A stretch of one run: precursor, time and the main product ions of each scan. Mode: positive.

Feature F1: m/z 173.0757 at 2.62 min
strong (>30%): 173.0772
medium (5-30%): 81.0720 101.0080 101.0210 113.0502 132.0034 143.9936 149.0239 150.0092 157.0236 167.9743
weak (<5%): 148.9795

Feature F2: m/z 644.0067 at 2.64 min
strong (>30%): 644.0096
medium (5-30%): 191.0182 193.1391 198.0521 199.0598 261.0110 272.9935 292.9472 293.0164 312.8729 340.2242 340.9321 360.8916 407.7687 456.8168 515.3828 526.8356 527.8872 537.8552 561.0434 561.9958 599.7434 602.0292 640.8408 641.3358
weak (<5%): 131.9533 248.9051 384.8225 475.0806 501.9901 553.7297 560.7261 582.0184 603.0139 606.1200 640.9397

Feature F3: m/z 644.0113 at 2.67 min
strong (>30%): 644.0110
medium (5-30%): 498.9803 582.0516 602.0215 641.0100 641.5067
weak (<5%): 163.0067 163.9505 203.0589 242.9295 264.9299 294.8978 316.0571 329.9589 333.8586 339.2217 342.8422 346.1541 357.9605 364.8615 374.0330 381.8764 397.9579 402.8745 462.0182 519.0778 558.4049 576.4703 584.9701 602.9982 603.7938 606.9343 607.9282 619.3785 625.2953 639.9598

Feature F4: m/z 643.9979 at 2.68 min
strong (>30%): 163.8978 233.0063 246.9168 404.2344 406.8577 479.0368 526.3934 568.5057 602.0272 624.9534 640.9882 641.5257 641.9938
medium (5-30%): 191.0227 246.8276 266.9299 302.8935 446.8854 459.0002 493.2231 505.9056 548.8107 550.6765 568.0075 586.3914 603.0269 613.0161 613.9676 614.8356 619.9054 637.9760 640.1816

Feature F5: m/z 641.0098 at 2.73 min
strong (>30%): 209.9818 263.9501 288.0023 349.7722 356.8729 360.9843 361.1637 361.8677 369.9779 377.0920 384.0397 447.4347 477.9786 488.9897 494.5660 498.0043 514.1215 517.8314 537.0139 538.0184 552.7365 567.2090 580.9593 584.9830 602.0251 603.0212 604.0359 612.8398 618.9673 622.0463

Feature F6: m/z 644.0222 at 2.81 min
strong (>30%): 644.0128
medium (5-30%): 296.9634 415.8063 473.2135 507.0501 522.8331 534.9408 546.3381 550.0241 602.0257 631.2383 641.0147
weak (<5%): 176.8941 212.9143 274.1768 286.9143 295.9890 331.0363 355.8757 358.2290 359.0694 385.7995 420.9075 421.0433 474.9656 482.8935 493.0959 510.8077 538.9829 561.9997 573.0388 584.9069 602.8576

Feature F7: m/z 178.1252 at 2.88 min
strong (>30%): 119.0495 178.1213
medium (5-30%): 89.0556 100.0770 125.9595 130.9983
weak (<5%): 84.9578 101.0028 145.0691 161.0864

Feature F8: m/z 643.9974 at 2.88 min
strong (>30%): 181.1429 228.9530 269.9353 279.0774 287.9439 328.9807 344.9815 349.9728 355.0681 370.9602 399.0269 421.1103 423.2086 438.9774 465.0963 469.9261 474.0463 486.0202 535.9197 539.9991 546.3145 556.9106 563.3118 573.0161 576.0814 596.9369 603.0320 608.3524 641.0172

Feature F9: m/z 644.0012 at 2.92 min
strong (>30%): 644.0073
medium (5-30%): 197.0626 254.9253 265.9463 281.1374 289.9989 331.9478 362.0632 371.9667 374.1116 393.9314 399.2072 423.0366 445.4988 462.9758 508.0548 515.0021 518.8085 525.2202 530.9319 553.6409 602.0372 603.8054 618.0440 627.6917 640.9474 641.5140 642.0038
weak (<5%): 495.9757 634.4872

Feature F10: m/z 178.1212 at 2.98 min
strong (>30%): 119.0474 178.1236
medium (5-30%): 100.0770 114.9826 115.0567 135.0236 141.9429 143.0963 150.0098 156.9744 158.9563 159.0862 159.9285 167.0634
weak (<5%): 146.9620

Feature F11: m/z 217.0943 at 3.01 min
strong (>30%): 85.0298 98.9896 117.0688 160.0452 165.0036 176.0940 207.0445 215.0260

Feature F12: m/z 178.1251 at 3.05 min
strong (>30%): 100.9975 105.0720 119.0493 147.0845 150.0159 155.9687

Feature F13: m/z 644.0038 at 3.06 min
strong (>30%): 644.0109
medium (5-30%): 132.0851 163.0384 228.9413 234.9058 260.1365 280.9781 355.9527 415.0343 420.8846 426.4893 430.7866 439.9995 440.9698 486.0072 496.7663 499.8534 509.9131 518.0114 526.2162 527.9691 538.7234 557.8738 559.2214 562.0045 568.1695 568.8209 578.8027 582.1104 592.9527 593.8992 594.9645 602.0324 603.0333 641.0058 641.4889

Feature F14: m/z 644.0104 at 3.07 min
strong (>30%): 644.0129
medium (5-30%): 204.9335 205.9035 227.9608 228.0963 271.0674 357.9832 387.8771 393.9843 428.9039 450.0033 466.8811 502.6068 526.9252 527.4271 562.6003 566.0826 590.0482 602.0179 622.0295 622.9901 641.0070 641.5092
weak (<5%): 212.9106 228.0009 269.0093 320.8795 349.9074 357.0506 373.9626 412.9122 455.9977 540.0040 580.8701

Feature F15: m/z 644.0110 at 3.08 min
strong (>30%): 644.0132
medium (5-30%): 97.0648 127.9129 234.9073 247.0788 279.9773 296.8835 382.2115 398.9590 427.8117 443.5143 451.0660 496.0793 535.9212 564.1584 566.1517 602.0206 603.0231 641.0214 642.0150
weak (<5%): 100.9481 281.1700 290.9299 321.9321 420.9781 455.0477 455.9676 494.2097 514.8766 517.9798 602.9298 606.0415

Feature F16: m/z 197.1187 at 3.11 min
strong (>30%): 197.1177
medium (5-30%): 98.0533 107.0919 109.0665 111.0804 137.0752 154.1206 169.1360 179.0976 193.0996 193.1297

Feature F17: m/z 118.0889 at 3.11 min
strong (>30%): 118.0871
weak (<5%): 90.0555 92.0478 115.0465

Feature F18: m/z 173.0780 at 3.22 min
strong (>30%): 173.0783
medium (5-30%): 109.0973 119.0838 127.0761 132.0024 150.0138 150.0415 154.9391 157.1262 167.9755 168.0292
weak (<5%): 81.0501 129.0713 133.9530 144.9978

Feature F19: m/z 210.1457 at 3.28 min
strong (>30%): 192.1373
medium (5-30%): 95.0812 112.0763 149.1286 167.0952 173.1006 182.1181 191.0556 192.0874 193.0843 193.1390 193.9280 210.1449

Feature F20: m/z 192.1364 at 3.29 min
strong (>30%): 192.1394
medium (5-30%): 95.0872 96.0442 98.0602 98.1031 124.1235 133.0689 139.9835 143.0455 147.9517 149.1351 168.9415
weak (<5%): 132.0653

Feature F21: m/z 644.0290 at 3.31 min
strong (>30%): 168.9367 180.9302 212.0704 234.0390 250.9692 264.8913 297.1822 301.0389 321.0479 326.9668 332.9412 352.2148 363.8275 371.8846 374.9601 378.8523 386.2356 401.3224 434.0788 486.1393 491.9894 504.1254 517.1332 564.0763 576.9613 582.0328 590.1514 595.3138 596.9655 597.2879 613.6371 623.0006 640.9797 641.3548 641.5116 642.5104

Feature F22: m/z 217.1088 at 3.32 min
strong (>30%): 217.1068
medium (5-30%): 100.0420 102.0524 119.0830 131.0852 143.0803 157.0613 161.1310 163.0243 171.1113 171.8293 183.1015 209.1553

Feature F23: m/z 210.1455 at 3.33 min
strong (>30%): 192.1368
medium (5-30%): 81.0684 85.0997 93.0688 95.0843 98.0602 123.0733 125.0172 125.0594 130.0744 139.9546 151.0505 186.9976 189.0884 192.0962 193.0332 193.0899 195.0293 195.1248
weak (<5%): 150.9928

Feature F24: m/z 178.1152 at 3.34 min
strong (>30%): 91.0428 119.0504
medium (5-30%): 103.0371 133.0997 140.9622 161.1326

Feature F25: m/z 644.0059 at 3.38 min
strong (>30%): 644.0098
medium (5-30%): 237.8815 247.0721 273.0308 344.0966 371.0665 395.0314 399.0406 421.2532 510.9079 536.8350 573.1405 603.0212 607.9902 622.0311
weak (<5%): 287.0293 300.8662 437.2613 438.8753 444.9848 467.1225 492.9538 495.1602 506.8594 513.0604 541.9825 601.0253 639.9462

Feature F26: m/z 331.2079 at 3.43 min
strong (>30%): 331.2099
medium (5-30%): 98.9863 130.0285 133.0780 135.0049 135.0789 149.0622 156.9521 158.9248 195.0824 216.1439 247.0836 250.9302 251.1337 259.0559 271.9021 274.0722 284.0937 284.1094 284.9431 285.0793 285.1807 289.0308 329.1262 329.2193
weak (<5%): 291.0416

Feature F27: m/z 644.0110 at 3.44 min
strong (>30%): 644.0104
medium (5-30%): 185.0795 204.9715 245.9198 247.0831 252.9279 284.9354 287.1875 297.1597 335.9386 339.2196 359.8729 373.1074 407.0970 411.8331 415.0595 442.8756 458.1165 471.1848 476.9106 480.2604 482.9177 488.8463 518.0089 523.2854 527.9950 561.2154 562.0258 584.8618 601.0170 601.9672 602.9962 618.9774 640.1556 641.4938
weak (<5%): 622.0353

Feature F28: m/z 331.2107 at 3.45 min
strong (>30%): 331.2133
medium (5-30%): 79.0208 80.9491 135.0053 155.0688 184.1243 192.7767 197.1738 211.0717 231.0297 247.0897 256.9894 264.1838 279.0741 287.0989 306.9824 329.6870
weak (<5%): 284.0822 311.0631 313.1013 323.8953

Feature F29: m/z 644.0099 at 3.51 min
strong (>30%): 644.0109
medium (5-30%): 97.0281 204.1833 262.9219 359.9763 415.0371 435.9836 479.9355 487.3085 504.9480 513.3791 519.0147 572.8735 602.0270 626.8597 640.9929 641.6414
weak (<5%): 142.0810 227.0659 287.9483 292.0097 304.8319 316.9456 340.0969 427.9258 437.2466 455.0112 456.9773 542.0420 543.0328 543.8210 565.0015 567.3191 577.3005 622.2658 624.0919

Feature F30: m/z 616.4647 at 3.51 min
strong (>30%): 212.9169 245.9344 246.9217 247.9296 250.9145 269.9339 287.9471 289.9417 309.9507 311.9452 393.9703 455.9882 475.9929 540.0046
medium (5-30%): 125.9938 227.9253 229.9201 232.9188 243.9410 244.9263 248.9787 252.9346 274.9308 285.9529 288.9305 291.9284 329.9615 331.9550 349.9637 351.9624 413.9889 415.9734 457.9680 477.9841 558.0127 558.0459

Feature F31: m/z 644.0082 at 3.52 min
strong (>30%): 644.0114
medium (5-30%): 83.0173 115.0574 153.0834 158.9661 203.1051 211.0696 225.0502 238.1382 298.9738 311.9211 330.9439 342.9164 346.8908 380.7467 387.2361 407.1179 434.9216 449.8730 456.2672 460.2850 485.9045 506.6662 520.9881 538.9194 542.9150 582.9383 597.1185 602.0300 640.9859 641.4987
weak (<5%): 182.9947 306.1560 312.8922 571.2667 624.2036

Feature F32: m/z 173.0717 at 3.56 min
strong (>30%): 88.0135 130.0805 132.0996 149.9417 149.9930 150.0144
medium (5-30%): 104.0096 109.1011 115.0409 122.0197 129.0734 149.0426 163.0771

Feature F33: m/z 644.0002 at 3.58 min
strong (>30%): 171.0223 188.0816 195.0390 228.1784 270.9929 275.1108 292.0209 299.1898 300.8967 324.7736 343.0007 343.1563 352.9262 363.9383 377.0218 379.9768 389.9720 392.0403 396.9166 414.8124 439.1266 453.9563 469.2471 477.8915 485.9820 486.9612 487.0808 509.0414 511.0562 532.1035 539.1892 543.0867 555.2009 556.9083 602.0341 641.5107

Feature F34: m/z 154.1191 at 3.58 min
strong (>30%): 154.1229
medium (5-30%): 111.0572 134.9862 138.0595

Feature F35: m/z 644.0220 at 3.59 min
strong (>30%): 644.0154
medium (5-30%): 77.0380 117.0749 136.9166 149.0974 236.1527 259.1279 288.9012 307.0817 309.0747 322.0693 331.0706 336.0803 336.8406 354.9854 357.0364 365.0416 402.8760 440.2526 454.8999 461.0722 480.9713 489.9851 497.9996 501.9337 506.7672 518.0148 524.7009 534.3444 562.0045 582.9432 583.8521 602.0243 621.2435 640.6739 640.9916

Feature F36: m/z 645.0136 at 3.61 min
strong (>30%): 133.9848 174.0407 334.2022 341.9224 498.4999 522.0962 541.2592 567.0475 645.0156
medium (5-30%): 83.0503 135.1151 175.0330 201.1021 213.0084 219.1008 251.0892 285.2148 286.9508 287.1290 343.8660 381.0421 403.9601 425.8648 460.0713 472.9015 491.8721 508.9440 509.5091 524.9492 528.0963 528.8018 543.8418 546.7821 573.8654 602.0386 630.8807

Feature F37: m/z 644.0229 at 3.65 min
strong (>30%): 644.0153
medium (5-30%): 147.1184 154.9807 201.0056 228.9360 228.9979 261.0959 261.1439 279.1300 312.8336 322.9839 374.9947 382.0101 409.1418 428.9759 429.2483 433.8972 438.9927 455.2111 456.0148 476.8581 482.9869 490.9258 504.0780 510.9125 532.8417 539.1813 541.8262 552.8763 562.9512 567.2801 570.5958 582.0469 602.0384 640.6785 641.0154

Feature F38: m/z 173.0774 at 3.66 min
strong (>30%): 173.0766
medium (5-30%): 102.9677 126.1062 128.1089 128.1423 131.9991 139.0763 150.0137 151.0185 152.9886 155.9772
weak (<5%): 122.0213 148.9773 154.9084

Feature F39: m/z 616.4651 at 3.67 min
strong (>30%): 212.9148 243.9422 245.9373 246.9211 247.9329 267.9440 287.9468 290.9241 331.9554 393.9719 455.9895 477.9898 540.0016 558.0128
medium (5-30%): 183.9563 191.9555 225.9316 227.9248 227.9609 228.9077 230.9244 241.9463 254.9260 265.9428 266.9272 269.9394 274.9259 288.9308 311.9476 316.9427 329.9595 351.9556 374.0187 413.9807 415.9924 475.9867

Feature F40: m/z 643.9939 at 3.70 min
strong (>30%): 115.0514 217.0862 227.1341 242.9729 295.1848 303.0570 325.1748 421.1880 457.9135 500.9240 507.8419 527.0087 555.0159 584.5220 603.1157 626.8298 641.0204 641.2194
medium (5-30%): 239.0750 277.9683 311.0881 312.8195 313.0191 351.0433 354.0374 384.9154 387.0048 452.8504 459.1462 481.2890 503.7023 520.0421 529.1367 572.7555 616.8161 629.3639

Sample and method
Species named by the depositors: Homo sapiens
Acquired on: maXis
Study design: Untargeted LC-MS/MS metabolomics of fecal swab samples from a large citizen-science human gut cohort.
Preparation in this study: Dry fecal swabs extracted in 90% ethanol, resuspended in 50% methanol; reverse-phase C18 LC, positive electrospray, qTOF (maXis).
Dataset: AmericanGut3K dataset
Tags: Fecal
Accession: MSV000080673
